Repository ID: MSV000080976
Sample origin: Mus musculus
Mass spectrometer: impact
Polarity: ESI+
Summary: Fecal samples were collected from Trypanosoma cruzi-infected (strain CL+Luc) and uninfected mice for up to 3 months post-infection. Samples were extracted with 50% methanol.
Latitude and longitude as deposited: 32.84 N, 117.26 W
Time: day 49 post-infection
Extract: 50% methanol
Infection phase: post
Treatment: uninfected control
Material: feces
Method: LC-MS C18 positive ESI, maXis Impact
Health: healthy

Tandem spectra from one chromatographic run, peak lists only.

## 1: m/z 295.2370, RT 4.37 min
124.0805 (100.0)
285.1635 (98.5)
164.0755 (43.8)
211.1265 (42.2)
110.0651 (41.7)
125.0879 (38.7)
136.0808 (35.1)
225.1416 (28.2)
283.1491 (26.0)
151.1175 (25.1)
212.1331 (18.9)
271.1486 (18.8)
286.1638 (17.8)
270.1398 (17.7)

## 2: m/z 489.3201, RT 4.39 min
233.1691 (100.0)
261.1637 (51.5)
120.0858 (45.1)
86.1020 (25.3)
116.0756 (23.7)
229.1588 (19.5)
234.1725 (17.1)
262.1673 (8.7)
121.0890 (4.6)
374.2476 (2.5)
230.1628 (2.3)
87.1051 (1.9)
117.0788 (1.7)
199.1837 (1.5)

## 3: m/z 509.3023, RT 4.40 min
384.2795 (100.0)
126.0268 (45.2)
255.1763 (33.8)
85.0338 (32.2)
259.1932 (31.9)
180.1070 (30.6)
507.3129 (25.8)
330.1775 (19.7)
385.2828 (17.8)
383.2931 (16.9)
144.1065 (16.7)
297.2101 (16.1)
177.1685 (15.3)
325.2026 (13.8)

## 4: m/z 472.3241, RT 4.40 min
131.0749 (100.0)
469.3111 (34.5)
405.2528 (24.0)
351.1867 (19.3)
120.0855 (14.6)
156.0822 (12.6)
110.0754 (12.5)
199.1835 (11.3)
103.0807 (10.7)
164.0760 (9.9)
151.0985 (9.7)
470.3178 (9.3)
180.1060 (9.2)
111.0789 (8.8)

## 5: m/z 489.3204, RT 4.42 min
233.1689 (100.0)
120.0855 (53.8)
261.1637 (51.1)
86.1018 (29.3)
116.0755 (26.5)
234.1718 (18.2)
229.1590 (17.0)
262.1670 (8.3)
121.0885 (4.3)
230.1611 (2.8)
374.2478 (2.6)
87.1040 (1.8)
235.1744 (1.7)
117.0781 (1.7)

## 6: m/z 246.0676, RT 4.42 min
228.0511 (100.0)
182.0638 (14.5)
212.0749 (13.0)
229.0546 (10.3)
160.0797 (7.1)
204.0523 (6.6)
230.0483 (6.5)
173.0874 (5.9)
184.0788 (5.4)
213.0817 (5.3)
194.0632 (5.2)
166.0692 (4.9)
167.0776 (4.7)
145.0697 (4.4)

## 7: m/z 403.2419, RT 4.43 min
331.2125 (100.0)
332.2156 (16.1)
228.0511 (3.8)
333.2177 (3.3)
246.1164 (1.6)
283.0979 (1.2)
121.1060 (1.0)
273.1700 (1.0)
365.3184 (1.0)

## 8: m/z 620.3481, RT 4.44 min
206.1216 (100.0)
277.1943 (76.8)
454.2719 (76.1)
472.2824 (65.6)
455.2711 (29.8)
473.2860 (18.9)
466.2352 (16.5)
278.1977 (16.4)
540.0070 (13.9)
207.1246 (12.5)
373.1795 (10.4)
467.2435 (9.7)
250.1469 (8.7)
307.2056 (7.4)

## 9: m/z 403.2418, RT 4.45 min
331.2123 (100.0)
332.2159 (15.8)
333.2174 (2.0)
273.1724 (1.6)

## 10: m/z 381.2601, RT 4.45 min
131.0751 (100.0)
231.1413 (32.0)
213.1302 (28.4)
103.0800 (27.8)
119.0906 (19.6)
177.0572 (18.1)
185.1366 (17.2)
185.0978 (16.3)
379.2636 (15.2)
105.0393 (13.7)
79.0598 (12.6)
145.1052 (11.9)
159.0843 (11.5)
157.1091 (11.5)

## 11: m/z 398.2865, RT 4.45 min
131.0746 (100.0)
103.0802 (17.7)
331.2109 (13.5)
132.0782 (7.4)
117.0960 (6.8)
381.3152 (4.1)
364.2883 (4.1)
189.1168 (3.9)
396.2716 (3.8)
363.3045 (3.7)
175.1381 (3.6)
361.2845 (3.4)
85.0707 (3.3)
344.2593 (3.2)

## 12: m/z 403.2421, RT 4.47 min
331.2119 (100.0)
332.2155 (15.7)
333.2179 (2.1)
273.1716 (1.9)

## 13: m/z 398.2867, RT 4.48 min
131.0749 (100.0)
103.0802 (21.3)
331.2124 (11.4)
117.0956 (6.0)
132.0787 (5.3)
59.0550 (2.7)
175.1381 (2.7)
85.0695 (2.4)
189.1167 (2.4)
364.2863 (1.8)
346.2771 (1.8)
381.3141 (1.6)
235.0036 (1.6)
95.0919 (1.5)

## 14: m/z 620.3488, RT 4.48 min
373.1796 (100.0)
250.1112 (87.1)
466.2349 (67.0)
540.0076 (57.2)
464.2194 (49.7)
363.1944 (40.5)
465.2277 (39.6)
589.3040 (34.6)
206.1218 (33.5)
454.2726 (31.5)
277.1944 (29.6)
472.2827 (26.6)
591.3199 (24.6)
391.1898 (23.2)

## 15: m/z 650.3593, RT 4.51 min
307.2066 (100.0)
236.1329 (65.7)
367.1194 (58.9)
484.2814 (52.7)
502.2914 (46.2)
311.1774 (39.5)
206.1226 (39.3)
335.0953 (38.9)
472.2811 (37.8)
339.1761 (30.7)
454.2745 (28.7)
201.0584 (28.2)
461.1886 (23.9)
455.2594 (23.8)

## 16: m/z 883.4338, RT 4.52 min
617.2511 (100.0)
323.0948 (73.8)
439.1889 (51.2)
618.2548 (39.6)
589.2571 (20.2)
324.0983 (15.8)
422.1623 (15.7)
315.1374 (13.6)
440.1922 (13.1)
493.1994 (9.6)
250.1479 (8.8)
619.2567 (8.8)
590.2588 (7.7)
267.1739 (6.2)

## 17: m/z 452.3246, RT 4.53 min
110.0761 (100.0)
156.0808 (92.9)
406.3093 (63.7)
137.0647 (50.2)
450.2995 (23.2)
407.3073 (18.3)
408.3238 (12.8)
133.0330 (10.6)
95.0650 (9.3)
147.1205 (9.3)
159.1218 (9.1)
325.1101 (7.3)
112.0929 (7.0)
293.2149 (6.5)

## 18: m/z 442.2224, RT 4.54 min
137.0644 (100.0)
323.0950 (35.1)
250.1486 (28.4)
177.0587 (26.3)
131.0734 (23.1)
267.1754 (21.8)
439.1909 (14.3)
121.1050 (14.2)
422.1629 (12.4)
201.0578 (11.8)
206.1191 (11.4)
324.0970 (11.3)
256.0667 (10.2)
291.0710 (10.2)

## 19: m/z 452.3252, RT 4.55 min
156.0812 (100.0)
110.0762 (97.6)
406.3098 (58.1)
137.0636 (36.8)
450.2979 (24.8)
253.1980 (16.6)
145.1055 (16.3)
407.3076 (16.1)
281.2283 (14.7)
397.3120 (14.0)
133.1068 (13.2)
119.0910 (13.1)
395.2960 (11.9)
159.1223 (11.5)

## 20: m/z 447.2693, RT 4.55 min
375.2390 (100.0)
376.2407 (17.5)
136.0668 (10.1)
253.1964 (9.0)
134.0295 (7.5)
124.0802 (6.7)
110.0758 (6.3)
140.1112 (5.9)
156.0823 (5.3)
95.0908 (5.2)
137.0651 (4.9)
147.1211 (4.8)
107.0911 (4.7)
287.2021 (4.7)

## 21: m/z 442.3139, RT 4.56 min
131.0748 (100.0)
137.0642 (37.0)
177.0598 (23.3)
103.0800 (22.4)
375.2387 (22.3)
323.0927 (16.9)
250.1466 (13.9)
111.0595 (13.0)
206.1207 (12.0)
189.1153 (11.5)
423.2869 (11.0)
228.0472 (10.9)
161.1027 (10.8)
277.2207 (10.8)

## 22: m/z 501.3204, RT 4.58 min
245.1686 (100.0)
217.1742 (53.6)
273.1632 (53.0)
98.1017 (28.3)
116.0754 (17.9)
246.1720 (16.2)
134.1007 (14.8)
132.0855 (12.5)
274.1662 (11.1)
218.1774 (9.8)
229.1585 (8.6)
86.1017 (6.7)
345.1476 (5.5)
386.2472 (3.0)

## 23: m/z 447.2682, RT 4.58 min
375.2383 (100.0)
376.2414 (18.5)
124.0809 (7.4)
140.1125 (4.2)
136.0671 (4.1)
253.1961 (3.5)
137.0635 (3.2)
302.1672 (3.0)
271.2086 (3.0)
110.0759 (2.9)
231.0484 (2.9)
377.2411 (2.5)
133.1049 (2.4)
301.1581 (2.3)

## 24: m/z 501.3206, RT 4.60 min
245.1687 (100.0)
217.1741 (63.1)
273.1635 (56.9)
98.1011 (25.1)
246.1726 (19.4)
116.0752 (19.1)
134.1019 (18.8)
274.1649 (13.0)
132.0852 (11.8)
218.1773 (11.2)
229.1598 (10.4)
86.1018 (6.4)
120.0863 (4.8)
126.0275 (4.6)

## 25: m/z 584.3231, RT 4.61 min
120.0858 (100.0)
295.1689 (84.8)
424.2254 (79.8)
470.2306 (68.1)
452.2202 (58.5)
182.0850 (50.8)
323.1630 (46.1)
277.1584 (25.6)
425.2299 (24.4)
259.1108 (23.7)
70.0711 (23.4)
471.2357 (21.4)
279.1733 (21.3)
426.2413 (20.5)

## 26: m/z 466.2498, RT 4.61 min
225.1640 (100.0)
181.1374 (53.3)
169.1380 (26.5)
86.1018 (21.4)
273.1671 (19.1)
279.1736 (17.8)
253.1592 (15.5)
226.1668 (13.2)
124.1166 (12.9)
160.0824 (12.7)
345.1487 (12.2)
344.1473 (11.5)
209.1327 (10.4)
112.0805 (9.5)

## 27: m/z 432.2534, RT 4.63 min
228.0515 (100.0)
229.0593 (97.8)
414.2327 (45.3)
240.1092 (39.6)
304.1248 (25.4)
368.2263 (24.5)
293.2150 (20.9)
146.0316 (19.4)
165.0953 (17.6)
291.1974 (17.0)
258.1188 (16.1)
109.1054 (15.4)
162.1170 (14.8)
396.2236 (14.6)

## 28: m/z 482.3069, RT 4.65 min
359.1638 (100.0)
358.1549 (58.3)
126.0263 (41.3)
201.1689 (27.8)
331.1691 (27.3)
464.2855 (26.7)
208.0682 (23.2)
360.1662 (21.4)
339.2719 (17.1)
330.1601 (16.7)
337.2560 (16.1)
156.0800 (15.1)
299.1420 (14.2)
145.1057 (12.5)

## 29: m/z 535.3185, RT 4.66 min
410.2938 (100.0)
249.1887 (43.1)
126.0267 (38.8)
411.2961 (27.8)
409.3089 (16.6)
144.1063 (16.3)
85.0340 (13.5)
462.2701 (11.7)
121.1059 (9.6)
231.1782 (9.4)
374.2038 (9.1)
147.1216 (8.3)
351.2203 (8.2)
213.1677 (7.5)

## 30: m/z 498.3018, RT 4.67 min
462.2704 (100.0)
126.0266 (72.9)
337.2550 (71.4)
464.2840 (61.0)
319.2450 (38.1)
208.0675 (35.5)
213.1668 (32.6)
159.1211 (31.6)
211.1519 (29.6)
199.1520 (28.2)
227.1440 (23.3)
463.2741 (22.2)
209.1374 (21.9)
245.1701 (21.6)

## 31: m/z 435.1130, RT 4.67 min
228.0508 (100.0)
229.0590 (95.7)
216.1092 (31.7)
240.1082 (14.7)
170.1038 (13.9)
414.2336 (13.5)
230.0638 (12.8)
368.2259 (11.4)
145.1062 (10.3)
432.2444 (10.2)
124.0444 (9.7)
293.2151 (9.6)
109.1050 (9.6)
121.1052 (8.4)

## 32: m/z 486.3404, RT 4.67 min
359.1639 (100.0)
360.1663 (33.6)
331.1678 (33.5)
131.0759 (20.9)
137.0647 (19.7)
180.1071 (17.6)
166.0922 (13.1)
321.1170 (11.0)
271.1447 (10.4)
371.2570 (10.1)
152.0745 (9.9)
121.1047 (9.8)
145.1066 (9.6)
465.2887 (9.5)

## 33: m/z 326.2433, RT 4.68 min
133.1056 (100.0)
86.1018 (98.7)
132.1070 (76.4)
159.1208 (50.8)
135.1207 (50.2)
228.0518 (42.5)
93.0748 (42.3)
149.1381 (37.7)
107.0897 (36.7)
177.1315 (36.2)
131.0899 (31.6)
105.0751 (23.3)
119.0902 (23.1)
153.1324 (21.7)

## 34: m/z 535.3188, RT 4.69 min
410.2931 (100.0)
463.2896 (38.7)
249.1886 (38.4)
126.0261 (37.9)
411.2963 (26.1)
409.3093 (18.1)
144.1061 (14.4)
462.2681 (12.7)
464.2920 (10.7)
85.0337 (10.6)
121.1062 (10.1)
231.1778 (9.5)
145.1066 (8.9)
374.2033 (8.7)

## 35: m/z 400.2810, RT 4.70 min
228.0515 (100.0)
221.1578 (59.7)
85.0343 (52.6)
203.1465 (36.2)
119.0909 (27.9)
331.2137 (27.9)
185.1364 (25.0)
175.1529 (23.7)
131.0531 (20.1)
144.1072 (19.5)
137.1009 (17.5)
123.0856 (12.8)
109.1057 (12.1)
111.0849 (11.9)

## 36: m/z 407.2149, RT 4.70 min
353.2507 (100.0)
371.2615 (77.0)
213.1677 (69.0)
325.2560 (55.8)
199.1520 (41.4)
145.1061 (41.3)
335.2394 (37.8)
227.1475 (34.6)
245.1579 (30.9)
147.1218 (28.4)
157.1052 (26.2)
133.1050 (26.1)
231.1779 (25.4)
107.0897 (25.1)

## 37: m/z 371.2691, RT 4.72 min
353.2508 (100.0)
159.1212 (47.0)
145.1049 (41.0)
157.1059 (36.7)
259.1728 (33.1)
199.1523 (29.7)
133.1055 (24.3)
252.1909 (22.6)
335.2394 (22.2)
147.1223 (22.0)
173.1369 (19.4)
107.0917 (19.1)
355.2665 (19.1)
185.1357 (18.0)

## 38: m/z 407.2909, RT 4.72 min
213.1673 (100.0)
353.2511 (90.0)
371.2616 (70.6)
325.2567 (59.8)
199.1527 (49.9)
145.1063 (38.9)
354.2525 (32.3)
335.2390 (30.4)
307.2460 (29.8)
147.1216 (27.5)
245.1581 (27.2)
157.1053 (27.2)
227.1457 (26.5)
197.1372 (24.3)

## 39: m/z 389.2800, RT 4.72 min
371.2613 (100.0)
353.2481 (91.7)
159.1219 (49.3)
259.1745 (35.2)
252.1904 (32.4)
197.1357 (32.3)
335.2403 (29.4)
145.1054 (27.1)
245.1552 (26.7)
173.1369 (26.4)
372.2638 (26.4)
199.1503 (26.2)
133.1048 (25.8)
369.1031 (25.1)

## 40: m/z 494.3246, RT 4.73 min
312.1991 (100.0)
287.1678 (68.2)
245.1573 (51.4)
330.2109 (50.1)
313.1878 (39.7)
258.1885 (39.6)
186.1522 (31.1)
376.2154 (28.6)
304.1924 (25.6)
136.0804 (20.9)
412.2876 (20.8)
165.0595 (17.4)
182.0864 (16.3)
277.2187 (15.6)

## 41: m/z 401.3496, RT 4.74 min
366.3042 (100.0)
383.3287 (73.1)
348.2933 (54.0)
384.3174 (35.2)
228.0518 (33.6)
365.3193 (24.0)
72.0859 (22.3)
367.3083 (22.2)
242.1787 (22.1)
95.0914 (17.2)
109.1060 (16.8)
267.2330 (16.5)
349.2948 (14.9)
259.2074 (12.9)

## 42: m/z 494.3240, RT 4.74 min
312.1989 (100.0)
330.2096 (56.5)
313.1879 (42.6)
287.1686 (35.9)
376.2161 (28.8)
186.1538 (26.9)
245.1569 (23.9)
258.1898 (20.8)
331.2119 (18.2)
412.2871 (16.0)
134.0641 (15.4)
277.2208 (12.8)
136.0800 (12.6)
304.1948 (12.5)

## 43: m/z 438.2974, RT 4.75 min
123.0489 (100.0)
277.1831 (68.0)
85.0348 (38.9)
179.0381 (33.4)
137.0640 (23.5)
419.2462 (20.0)
133.1067 (18.0)
249.1877 (15.6)
147.1196 (15.4)
401.2330 (15.0)
177.0576 (14.8)
278.1859 (13.0)
149.0632 (12.7)
229.0569 (11.3)

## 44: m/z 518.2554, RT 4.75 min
438.2880 (100.0)
277.1837 (37.7)
439.2917 (26.9)
123.0493 (19.2)
462.2700 (13.8)
337.2537 (9.8)
379.2159 (9.3)
85.0334 (9.3)
382.2033 (9.1)
249.1893 (7.5)
278.1870 (6.3)
145.1055 (5.1)
380.2161 (4.9)
463.2732 (4.8)

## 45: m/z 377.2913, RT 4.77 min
216.1057 (100.0)
228.0510 (41.7)
359.2733 (30.5)
342.2461 (28.5)
121.1062 (15.2)
217.1082 (13.8)
243.1779 (12.9)
147.0847 (12.2)
271.1747 (11.9)
253.1618 (11.1)
187.1149 (10.4)
215.1108 (9.9)
173.0968 (9.4)
225.1683 (8.6)

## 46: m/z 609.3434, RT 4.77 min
180.1062 (100.0)
303.1736 (40.5)
484.2466 (15.0)
181.1098 (11.9)
182.0850 (10.2)
304.1775 (9.2)
124.0804 (5.8)
485.2498 (5.0)
287.1421 (4.8)
317.1520 (4.1)
164.0754 (3.9)
305.1841 (2.1)
361.1785 (1.8)
482.2306 (1.7)

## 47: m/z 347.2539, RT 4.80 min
293.2150 (100.0)
275.2042 (50.0)
109.1061 (22.1)
147.1211 (19.4)
121.1060 (19.3)
95.0905 (18.5)
133.1058 (17.6)
265.2201 (17.3)
107.0905 (15.6)
81.0761 (15.5)
145.1056 (15.2)
247.2096 (12.5)
294.2179 (12.4)
149.1001 (11.8)

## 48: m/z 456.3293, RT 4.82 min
131.0748 (100.0)
389.2537 (28.1)
103.0800 (18.6)
454.3289 (9.8)
132.0790 (8.8)
117.0963 (8.3)
189.1182 (5.5)
156.0809 (4.3)
110.0761 (3.8)
175.1378 (3.5)
231.1166 (2.8)
59.0564 (2.1)
145.1057 (2.0)
85.0697 (1.9)

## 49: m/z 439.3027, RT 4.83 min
131.0753 (100.0)
103.0800 (23.0)
231.1161 (21.0)
277.1819 (13.3)
123.0489 (13.0)
137.0653 (8.6)
132.0786 (7.9)
437.2569 (5.5)
85.0345 (5.3)
171.1073 (4.8)
163.0777 (4.7)
232.1243 (4.7)
249.1861 (3.9)
117.0941 (3.8)

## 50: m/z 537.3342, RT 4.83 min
412.3087 (100.0)
126.0267 (41.0)
287.2251 (31.0)
413.3115 (27.2)
85.0337 (22.2)
411.3243 (15.0)
144.1059 (14.2)
325.2402 (13.2)
358.2070 (13.1)
376.2174 (10.0)
223.2098 (9.1)
353.2368 (7.3)
205.2008 (5.6)
288.2284 (5.1)

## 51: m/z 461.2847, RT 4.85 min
389.2537 (100.0)
390.2575 (21.8)
391.2595 (3.3)
331.2133 (2.1)

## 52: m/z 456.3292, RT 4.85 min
131.0750 (100.0)
389.2539 (34.9)
103.0802 (17.8)
132.0780 (8.9)
189.1157 (5.4)
117.0948 (5.3)
175.1369 (3.2)
85.0700 (2.3)
454.3340 (1.8)
59.0564 (1.6)
104.0852 (1.6)
351.1859 (1.4)
309.0913 (1.3)
439.2916 (1.2)

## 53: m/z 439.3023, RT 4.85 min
131.0748 (100.0)
137.0643 (53.3)
103.0804 (26.8)
308.0710 (21.7)
351.0880 (11.6)
132.0783 (6.5)
231.1157 (6.4)
422.1661 (5.4)
250.1484 (5.4)
123.0480 (5.3)
267.1738 (4.8)
138.0665 (4.7)
117.0947 (4.4)
147.1223 (4.1)

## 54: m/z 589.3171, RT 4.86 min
464.2207 (100.0)
465.2273 (89.4)
466.2340 (53.6)
421.2392 (20.5)
348.2099 (18.6)
406.2148 (16.1)
392.2003 (12.0)
467.2380 (10.3)
299.1427 (8.7)
346.1946 (8.6)
447.2177 (7.1)
422.2421 (6.1)
405.2076 (5.4)
349.2130 (4.9)

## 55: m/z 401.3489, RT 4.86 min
85.0328 (100.0)
383.3311 (74.7)
366.3027 (73.5)
259.1942 (72.9)
365.3202 (66.8)
348.2923 (62.9)
297.2092 (55.5)
177.1688 (47.2)
72.0870 (46.4)
195.1774 (38.8)
144.1064 (35.8)
121.1047 (30.7)
135.1214 (28.9)
109.1065 (23.8)

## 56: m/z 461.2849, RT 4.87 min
389.2540 (100.0)
390.2578 (21.9)
391.2599 (2.6)
331.2126 (1.7)

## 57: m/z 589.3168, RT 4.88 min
464.2207 (100.0)
466.2352 (92.2)
465.2275 (91.8)
421.2392 (22.0)
348.2105 (20.7)
467.2383 (18.5)
406.2152 (18.0)
299.1430 (17.8)
392.2000 (12.5)
346.1949 (7.8)
343.1678 (7.6)
447.2184 (7.1)
422.2413 (6.0)
405.2078 (5.6)

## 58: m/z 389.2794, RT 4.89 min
355.2657 (100.0)
232.1735 (64.0)
147.1212 (55.4)
161.1371 (49.7)
133.1066 (48.5)
353.2527 (43.8)
373.2769 (41.9)
159.1217 (41.2)
119.0895 (37.9)
107.0902 (37.8)
207.1424 (37.1)
247.1727 (34.1)
145.1057 (31.8)
261.1875 (28.2)

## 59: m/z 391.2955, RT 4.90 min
355.2657 (100.0)
147.1215 (66.3)
161.1372 (49.3)
207.1420 (41.9)
232.1745 (38.7)
133.1057 (38.6)
261.1870 (34.4)
119.0901 (33.2)
159.1206 (31.9)
107.0903 (29.7)
105.0744 (29.6)
247.1725 (28.4)
373.2764 (27.8)
356.2701 (26.6)

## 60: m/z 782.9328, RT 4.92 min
263.1428 (100.0)
215.1428 (20.8)
264.1465 (17.0)
328.2272 (16.5)
187.1479 (15.5)
399.2625 (11.2)
373.2761 (10.8)
70.0713 (7.1)
334.1817 (6.6)
355.2622 (5.1)
275.2065 (4.0)
277.2213 (4.0)
216.1451 (3.6)
371.2635 (3.5)

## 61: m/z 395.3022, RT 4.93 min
330.2455 (100.0)
377.2819 (91.0)
359.2719 (86.1)
245.1934 (63.9)
147.0850 (62.4)
151.0796 (56.1)
163.0803 (53.5)
273.1885 (51.7)
360.2558 (50.7)
175.0793 (49.0)
175.1159 (39.3)
161.1005 (34.5)
203.1100 (33.4)
255.1797 (30.3)

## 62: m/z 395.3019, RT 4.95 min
377.2827 (100.0)
330.2458 (95.6)
359.2714 (91.1)
245.1942 (66.5)
147.0851 (60.9)
163.0797 (58.5)
273.1888 (53.8)
175.0798 (52.1)
151.0801 (51.5)
360.2597 (47.3)
161.1005 (36.8)
255.1777 (34.8)
175.1159 (32.6)
70.0711 (29.9)

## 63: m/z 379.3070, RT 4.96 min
344.2616 (100.0)
362.2735 (99.3)
361.2873 (75.0)
95.0906 (42.1)
119.0905 (37.7)
245.1938 (37.4)
72.0860 (34.6)
194.1221 (32.5)
255.1801 (29.5)
154.0911 (28.3)
109.1050 (27.7)
133.1058 (26.8)
263.2059 (24.8)
227.1817 (22.5)

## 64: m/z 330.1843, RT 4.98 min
225.1350 (100.0)
208.1739 (36.6)
226.1383 (15.6)
139.0251 (12.2)
141.1323 (11.9)
226.1844 (9.6)
209.1763 (6.5)
270.1550 (6.2)
209.1575 (5.9)
198.1370 (5.8)
119.0902 (5.0)
123.1220 (4.9)
161.1370 (4.5)
121.1062 (4.3)

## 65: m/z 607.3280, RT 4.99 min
166.0907 (100.0)
291.1738 (36.9)
148.0799 (33.6)
273.1630 (19.2)
167.0944 (9.5)
482.2310 (7.3)
180.1063 (6.7)
292.1767 (6.5)
168.1062 (6.2)
357.1475 (5.9)
293.1862 (4.3)
274.1673 (3.6)
149.0837 (3.6)
359.1634 (2.9)

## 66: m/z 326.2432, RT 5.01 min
86.1019 (100.0)
133.1059 (82.4)
132.1064 (59.7)
135.1219 (42.2)
149.1375 (38.5)
93.0745 (35.5)
159.1210 (34.9)
107.0907 (33.6)
177.1332 (30.1)
151.1165 (20.8)
131.0901 (18.6)
105.0758 (17.7)
135.0850 (14.7)
153.1311 (14.4)

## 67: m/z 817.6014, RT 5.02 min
355.2663 (100.0)
373.2768 (66.6)
356.2696 (26.6)
374.2802 (18.3)
337.2555 (9.9)
159.1214 (4.6)
391.2876 (3.8)
357.2726 (3.3)
338.2593 (2.6)
313.2196 (2.5)
375.2831 (2.4)
343.2662 (2.4)
161.1368 (2.2)
319.2457 (2.1)

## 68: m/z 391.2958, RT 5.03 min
355.2667 (100.0)
159.1216 (56.4)
161.1373 (28.5)
147.1213 (28.3)
135.1214 (21.6)
173.1369 (20.3)
356.2699 (20.1)
133.1061 (20.0)
145.1056 (19.1)
337.2558 (19.0)
149.1366 (16.3)
213.1678 (16.1)
199.1530 (15.1)
195.1419 (13.5)

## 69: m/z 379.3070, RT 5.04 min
361.2880 (100.0)
344.2616 (97.7)
147.0850 (42.6)
273.1888 (39.9)
245.1940 (38.1)
163.0798 (36.9)
175.0797 (33.6)
151.0797 (27.6)
175.1161 (22.6)
161.1006 (20.9)
255.1783 (20.1)
203.1106 (18.8)
227.1837 (18.5)
362.2906 (17.9)

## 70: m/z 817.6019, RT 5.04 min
355.2662 (100.0)
373.2764 (66.5)
356.2693 (26.5)
374.2799 (17.9)
337.2558 (10.8)
159.1210 (4.6)
391.2865 (3.4)
357.2734 (3.3)
338.2590 (2.9)
313.2197 (2.4)
161.1370 (2.3)
375.2832 (2.2)
319.2449 (1.9)
343.2665 (1.8)

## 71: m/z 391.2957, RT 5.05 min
355.2654 (100.0)
159.1214 (53.3)
161.1371 (35.7)
147.1211 (34.4)
337.2569 (33.3)
133.1055 (24.2)
135.1213 (23.7)
173.1370 (23.6)
356.2695 (21.8)
145.1053 (21.5)
213.1682 (19.9)
119.0896 (17.7)
121.1055 (15.9)
199.1517 (15.1)

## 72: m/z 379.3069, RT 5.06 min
344.2620 (100.0)
361.2889 (89.6)
147.0852 (45.0)
163.0799 (43.1)
245.1937 (39.6)
273.1888 (38.5)
175.0798 (35.6)
151.0801 (28.6)
175.1160 (25.3)
255.1781 (23.0)
161.1006 (22.1)
345.2654 (19.3)
203.1115 (17.8)
227.1839 (17.8)

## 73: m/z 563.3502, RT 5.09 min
438.3245 (100.0)
126.0268 (42.3)
277.2196 (33.5)
439.3283 (29.5)
437.3404 (15.8)
85.0340 (13.8)
144.1066 (12.7)
379.2512 (9.9)
121.1056 (9.7)
135.1216 (9.2)
402.2326 (8.5)
361.2401 (7.1)
384.2237 (6.6)
259.2083 (6.5)

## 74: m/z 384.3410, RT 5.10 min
348.2932 (100.0)
365.3200 (49.9)
349.2963 (37.3)
366.3241 (15.5)
72.0865 (14.6)
330.2833 (7.7)
95.0904 (7.6)
81.0758 (6.0)
119.0910 (5.4)
161.1367 (5.4)
121.1060 (5.3)
133.1056 (5.1)
107.0906 (4.9)
93.0750 (4.5)

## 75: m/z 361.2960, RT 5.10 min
324.2930 (100.0)
341.3203 (38.3)
325.2964 (25.9)
344.2605 (20.5)
151.0804 (19.1)
342.3146 (18.1)
163.0791 (17.7)
81.0758 (17.6)
147.0849 (17.4)
95.0905 (16.1)
245.1942 (14.9)
161.1010 (14.7)
131.0905 (11.5)
109.1061 (11.3)

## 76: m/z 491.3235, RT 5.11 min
473.3035 (100.0)
255.1739 (78.4)
130.0908 (38.0)
474.3065 (36.7)
327.1989 (35.8)
183.1901 (34.7)
84.0867 (24.4)
404.2329 (24.1)
128.0757 (23.2)
405.2406 (21.5)
256.1768 (17.5)
128.1118 (15.8)
428.2828 (15.7)
360.2191 (13.8)

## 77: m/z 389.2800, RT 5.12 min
353.2497 (100.0)
335.2407 (84.1)
159.1212 (41.5)
133.1058 (33.5)
371.2607 (31.9)
145.1053 (31.4)
157.1057 (31.4)
355.2655 (30.6)
245.1561 (29.7)
227.1472 (28.3)
317.2298 (25.5)
199.1516 (25.1)
147.1212 (23.3)
197.1373 (23.0)

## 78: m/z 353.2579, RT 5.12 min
145.1058 (100.0)
235.1522 (93.5)
143.0900 (93.4)
209.1351 (82.0)
183.1210 (80.5)
245.1574 (78.5)
185.1373 (74.3)
157.1064 (72.6)
199.1520 (70.8)
225.1662 (66.8)
227.1462 (66.4)
271.1727 (58.9)
297.1882 (57.1)
253.1612 (55.1)

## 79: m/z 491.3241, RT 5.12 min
473.3033 (100.0)
255.1737 (77.6)
130.0908 (48.6)
183.1903 (38.5)
327.1989 (38.0)
474.3066 (33.7)
128.0741 (30.3)
84.0861 (21.0)
404.2353 (20.6)
234.1514 (18.8)
149.1012 (18.0)
360.2221 (17.2)
128.1115 (16.5)
428.2794 (15.1)

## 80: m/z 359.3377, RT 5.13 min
324.2931 (100.0)
341.3201 (44.0)
325.2955 (15.8)
72.0867 (11.6)
306.2857 (9.9)
95.0911 (8.6)
342.3127 (8.1)
81.0752 (6.9)
109.1050 (6.4)
107.0909 (4.2)
133.1060 (3.7)
200.1111 (3.2)
273.1873 (2.8)
121.1071 (2.7)

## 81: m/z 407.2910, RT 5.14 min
353.2500 (100.0)
213.1674 (51.9)
371.2605 (40.5)
243.1416 (38.9)
307.2450 (33.8)
335.2401 (28.4)
199.1520 (27.8)
325.2556 (27.7)
147.1214 (25.8)
197.1367 (25.1)
354.2525 (23.6)
145.1057 (21.1)
245.1567 (19.6)
231.1780 (18.2)

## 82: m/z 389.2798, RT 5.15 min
355.2655 (100.0)
159.1210 (72.3)
353.2512 (71.8)
371.2606 (41.7)
147.1220 (38.2)
135.1217 (36.4)
145.1049 (35.1)
133.1057 (35.1)
335.2395 (33.5)
161.1375 (31.8)
199.1508 (30.4)
157.1047 (25.2)
173.1365 (22.6)
107.0907 (22.1)

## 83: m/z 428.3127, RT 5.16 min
249.1892 (100.0)
85.0337 (75.1)
355.2648 (58.0)
133.1046 (38.4)
144.1057 (36.4)
147.1210 (33.6)
159.1209 (27.9)
121.1066 (27.3)
109.1061 (25.9)
137.0996 (23.1)
145.1050 (22.9)
213.1703 (21.7)
135.1217 (20.7)
231.1792 (20.1)

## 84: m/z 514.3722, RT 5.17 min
131.0749 (100.0)
447.2943 (21.6)
103.0801 (16.3)
259.1845 (13.4)
132.0782 (6.5)
189.1164 (6.4)
117.0956 (6.0)
287.1797 (4.1)
175.1377 (3.8)
112.1172 (3.7)
512.2759 (3.4)
85.0704 (2.2)
146.1001 (2.1)
260.1889 (1.9)

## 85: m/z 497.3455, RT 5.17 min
131.0749 (100.0)
149.1010 (37.6)
103.0806 (18.4)
464.2853 (16.0)
189.1296 (13.4)
339.2728 (7.6)
132.0793 (7.6)
117.0957 (6.4)
203.1473 (6.4)
126.0287 (4.8)
465.2865 (4.5)
150.1040 (4.2)
175.1169 (3.7)
135.1205 (3.4)

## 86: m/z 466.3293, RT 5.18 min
447.2449 (100.0)
305.2145 (97.9)
123.0487 (89.8)
85.0339 (43.6)
355.2655 (24.0)
306.2173 (22.8)
429.2330 (22.7)
448.2455 (21.1)
277.2200 (19.8)
407.2462 (19.1)
446.2821 (14.6)
159.1208 (11.9)
144.1059 (10.3)
437.2751 (9.6)

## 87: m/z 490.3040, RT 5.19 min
234.1534 (100.0)
86.1014 (46.6)
116.0750 (39.3)
262.1460 (21.5)
235.1568 (20.9)
149.0998 (19.7)
473.3062 (15.8)
123.1216 (13.8)
255.1737 (13.1)
161.1368 (11.8)
229.1576 (11.5)
109.1052 (10.7)
135.1221 (10.7)
447.2498 (10.5)

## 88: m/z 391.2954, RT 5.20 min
355.2661 (100.0)
159.1214 (62.5)
133.1058 (29.9)
147.1210 (27.2)
337.2561 (27.2)
145.1054 (24.8)
161.1369 (22.9)
356.2697 (21.9)
105.0748 (19.8)
135.1215 (19.7)
173.1365 (18.8)
199.1519 (17.4)
213.1674 (15.6)
373.2770 (14.7)

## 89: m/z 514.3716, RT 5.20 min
131.0749 (100.0)
259.1839 (44.8)
447.2962 (24.1)
103.0803 (18.9)
287.1797 (14.5)
112.1168 (13.2)
132.0784 (8.5)
189.1169 (7.6)
146.1003 (7.2)
117.0958 (6.6)
260.1877 (5.8)
116.0756 (4.2)
175.1384 (3.8)
229.1589 (2.7)

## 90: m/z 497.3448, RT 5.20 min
131.0748 (100.0)
103.0798 (23.6)
149.1004 (15.8)
117.0949 (7.2)
189.1300 (5.9)
132.0790 (5.9)
226.1853 (5.0)
85.0704 (3.5)
339.2685 (2.8)
464.2860 (2.6)
59.0568 (2.6)
147.1223 (2.6)
159.1215 (2.6)
133.1062 (2.5)

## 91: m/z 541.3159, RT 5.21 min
251.1790 (100.0)
279.1741 (53.4)
138.0960 (50.8)
426.2419 (24.4)
263.1429 (22.8)
116.0755 (18.4)
252.1825 (17.7)
207.1534 (15.3)
120.0854 (14.7)
235.1475 (11.9)
280.1771 (9.2)
140.1115 (7.0)
427.2444 (6.9)
122.0647 (6.1)
